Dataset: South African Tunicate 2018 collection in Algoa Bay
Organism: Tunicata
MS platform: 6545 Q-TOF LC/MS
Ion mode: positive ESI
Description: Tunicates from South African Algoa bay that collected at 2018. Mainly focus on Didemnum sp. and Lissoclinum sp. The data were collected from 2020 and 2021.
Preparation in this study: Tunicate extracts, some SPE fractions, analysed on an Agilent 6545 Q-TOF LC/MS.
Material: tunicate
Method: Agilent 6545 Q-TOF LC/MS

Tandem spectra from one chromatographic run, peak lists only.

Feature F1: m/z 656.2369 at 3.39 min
98.0601, 44
111.0440, 118
115.0386, 19
126.0549, 68
153.0910, 166
154.0861, 159
172.0968, 829
316.0363, 64
390.1212, 18
486.1418, 77
487.1265, 28
503.1577, 20
504.1527, 999
656.2367, 135

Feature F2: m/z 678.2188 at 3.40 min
168.1472, 29
220.1863, 21
284.7643, 25
412.1026, 650
449.2646, 24
490.1104, 38
508.1249, 29
508.2505, 24
525.1364, 33
526.1346, 999
548.0898, 24
678.2186, 213

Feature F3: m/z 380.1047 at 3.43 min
84.0806, 36
90.9764, 68
96.0807, 775
122.9566, 31
126.0744, 32
172.8231, 33
190.0985, 54
208.1695, 73
226.8229, 33
240.0683, 33
271.0147, 179
297.0302, 152
380.1044, 999

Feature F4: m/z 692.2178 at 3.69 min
186.8092, 38
329.1859, 85
341.0256, 35
343.1992, 145
402.2724, 453
692.2165, 999

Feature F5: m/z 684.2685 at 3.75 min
98.0600, 49
111.0440, 95
126.0549, 71
135.1167, 30
154.0862, 168
163.1116, 42
172.0967, 865
181.1222, 123
316.0365, 67
486.1417, 69
487.1263, 29
503.1580, 31
504.1528, 999
684.2676, 114

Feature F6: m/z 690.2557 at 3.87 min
137.0683, 123
151.0840, 36
165.1000, 26
179.1153, 55
238.1894, 36
332.1199, 19
352.0348, 20
353.0302, 156
367.0464, 49
381.0609, 173
418.3044, 54
446.3002, 26
662.2610, 188
690.2546, 999

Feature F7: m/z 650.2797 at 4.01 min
98.0600, 95
112.0756, 181
126.0549, 125
154.0861, 585
171.1127, 80
235.1691, 234
263.1640, 296
314.0386, 75
320.2218, 298
369.0805, 62
371.0964, 80
484.1436, 343
632.2701, 35
650.2794, 999

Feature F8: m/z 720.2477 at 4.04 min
121.9876, 18
151.0150, 21
230.1279, 31
243.1355, 22
315.1826, 29
357.2160, 35
371.2299, 118
387.8129, 23
430.3033, 489
706.2075, 21
720.2474, 999

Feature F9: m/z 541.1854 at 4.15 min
142.9384, 699
164.9202, 581
227.0299, 30
227.0526, 28
421.2356, 999
456.1521, 27
541.1839, 392

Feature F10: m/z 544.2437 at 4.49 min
86.0956, 25
104.1057, 27
105.1094, 12
124.9375, 145
142.9474, 17
167.9796, 359
184.0733, 170
185.0766, 60
185.9899, 47
186.0766, 34
234.9956, 19
483.1878, 999
501.1993, 29
544.2407, 477

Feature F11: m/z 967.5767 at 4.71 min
81.0701, 39
83.0856, 42
95.0856, 43
97.1013, 53
109.1011, 42
135.1170, 45
141.0481, 56
203.1794, 55
216.0808, 67
325.2737, 999
330.2772, 40
361.2738, 359
484.2817, 119
502.2924, 170

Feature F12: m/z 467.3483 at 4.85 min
112.0766, 19
162.1139, 20
184.0728, 38
192.8073, 20
252.2395, 24
262.9228, 22
320.9403, 21
326.2761, 114
423.0899, 18
435.3186, 366
467.3453, 999

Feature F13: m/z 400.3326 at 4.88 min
83.0856, 24
84.0888, 23
85.0285, 980
86.0318, 333
87.0324, 151
97.1010, 26
112.1118, 24
144.1019, 24
186.1964, 23
198.1855, 29
269.2578, 30
297.2974, 62
341.2593, 63
400.3325, 999

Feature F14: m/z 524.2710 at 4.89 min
86.0964, 16
104.1068, 18
124.9374, 271
142.9478, 69
167.9795, 470
176.9927, 15
184.0732, 113
185.0768, 30
185.9901, 199
186.0779, 25
198.9737, 19
463.2195, 207
481.2288, 101
524.2714, 999

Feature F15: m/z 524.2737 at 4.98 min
86.0967, 35
104.1069, 106
124.9374, 125
167.9799, 325
184.0732, 241
185.0764, 73
185.9898, 87
186.0779, 76
435.2169, 142
453.2302, 89
463.2195, 999
478.2611, 89
481.2336, 42
524.2719, 567

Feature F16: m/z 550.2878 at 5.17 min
124.9375, 332
130.0483, 14
142.9475, 85
167.9796, 515
184.0732, 39
185.9904, 187
203.8490, 16
489.2346, 258
507.2450, 105
540.7974, 15
550.2875, 999

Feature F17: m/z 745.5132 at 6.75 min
184.0743, 28
207.9334, 25
243.2211, 22
295.1932, 153
313.2049, 999
331.2155, 600
336.2219, 51
369.2316, 205
387.2417, 150
415.2368, 410
607.4587, 86
625.4653, 73
733.3076, 29

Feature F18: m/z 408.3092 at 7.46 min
81.0187, 846
94.0263, 364
108.0418, 94
136.0732, 85
150.0886, 198
164.1049, 147
178.1201, 196
192.1373, 105
206.1519, 111
221.1750, 292
236.1629, 127
248.1631, 72
250.1779, 999
266.1740, 242

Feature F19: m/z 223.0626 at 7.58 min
134.0183, 113
140.9614, 136
164.0812, 553
223.0634, 999

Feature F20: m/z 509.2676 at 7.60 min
89.9260, 58
102.0680, 50
142.9387, 999
468.3174, 157

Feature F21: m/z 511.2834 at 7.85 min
103.8699, 48
129.1455, 54
142.9386, 999
158.1361, 61
215.1383, 70
253.2146, 72
333.3723, 55
412.1859, 63
465.2468, 114

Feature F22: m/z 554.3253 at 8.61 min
142.9385, 999
266.3153, 12
400.8495, 14
460.1804, 12
498.7982, 15
509.5477, 114
513.2977, 172

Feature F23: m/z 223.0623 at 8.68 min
148.1858, 130
164.0811, 999
195.2471, 140
223.0640, 676

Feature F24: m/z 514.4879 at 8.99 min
85.1010, 12
107.0856, 12
121.1011, 10
138.1275, 18
166.1585, 32
184.1331, 29
240.1595, 33
240.1954, 50
258.2063, 999
272.1855, 185
316.3197, 14
330.3371, 51
496.4773, 148
514.4829, 69

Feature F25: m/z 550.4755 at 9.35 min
93.1179, 88
509.5478, 999

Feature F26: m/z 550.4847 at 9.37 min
114.0190, 13
138.0750, 11
141.1460, 11
332.8587, 11
379.8869, 13
409.4677, 13
465.9555, 12
509.5479, 178
550.4846, 999

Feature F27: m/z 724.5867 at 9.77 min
95.0857, 25
101.0710, 622
136.9117, 29
137.0596, 33
214.2004, 23
247.9693, 27
276.1468, 22
276.1954, 112
316.3215, 79
350.2326, 999
382.2585, 54
574.4813, 350
592.4930, 376

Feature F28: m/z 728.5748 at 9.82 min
81.0700, 44
93.0697, 59
94.0650, 48
233.2260, 45
245.2274, 48
250.2514, 83
262.2530, 999
280.2637, 64
530.4924, 196
532.5071, 53
548.5016, 124
605.8499, 49
630.2714, 45
710.5541, 52

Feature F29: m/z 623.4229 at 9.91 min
75.9481, 21
95.0858, 47
142.9380, 30
195.1129, 27
285.1459, 38
311.1616, 309
313.2729, 31
367.1883, 114
429.1806, 28
623.4279, 999

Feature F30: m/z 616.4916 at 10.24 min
133.0619, 52
150.0649, 130
219.0992, 436
374.3046, 54
376.2816, 143
388.3177, 43
390.2966, 59
405.3205, 77
434.3268, 56
474.3541, 146
488.3706, 60
500.3729, 57
598.4837, 44
616.4904, 999

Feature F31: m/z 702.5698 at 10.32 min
95.0851, 78
168.9985, 63
179.9850, 58
240.9203, 62
339.2891, 121
363.2098, 63
684.5555, 348
702.5675, 999

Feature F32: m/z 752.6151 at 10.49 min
85.1010, 22
101.0709, 585
101.1073, 20
137.0598, 66
171.9417, 20
276.1963, 98
277.1800, 29
344.3536, 41
350.2321, 999
382.2588, 46
602.5138, 393
620.1812, 22
620.5246, 404
634.5436, 27

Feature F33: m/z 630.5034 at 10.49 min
121.0260, 93
133.0616, 95
150.0649, 319
219.0991, 979
292.2615, 90
335.2812, 64
388.3182, 149
390.2978, 351
419.3371, 155
448.3370, 126
488.3708, 241
514.3870, 90
612.4956, 129
630.4959, 999

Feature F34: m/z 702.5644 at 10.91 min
103.8737, 26
122.8354, 27
151.8867, 28
211.7918, 28
306.6901, 30
341.3058, 48
550.4438, 564
586.4774, 133
604.4893, 45
702.5637, 999

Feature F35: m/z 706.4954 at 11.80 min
268.1914, 153
383.1385, 365
439.2028, 641
440.2055, 187
441.2085, 160
495.2657, 999
496.2686, 349
497.2715, 524
551.3286, 564
553.3346, 267
607.3904, 643
609.3974, 336
663.4524, 541
665.4510, 213

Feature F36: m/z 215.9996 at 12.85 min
87.9771, 999
106.1081, 28
121.0031, 26
173.9886, 639
196.1058, 29

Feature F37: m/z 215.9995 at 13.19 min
78.0910, 20
87.9770, 999
130.1077, 26
173.9885, 669

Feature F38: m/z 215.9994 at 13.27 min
87.9770, 999
173.9886, 666
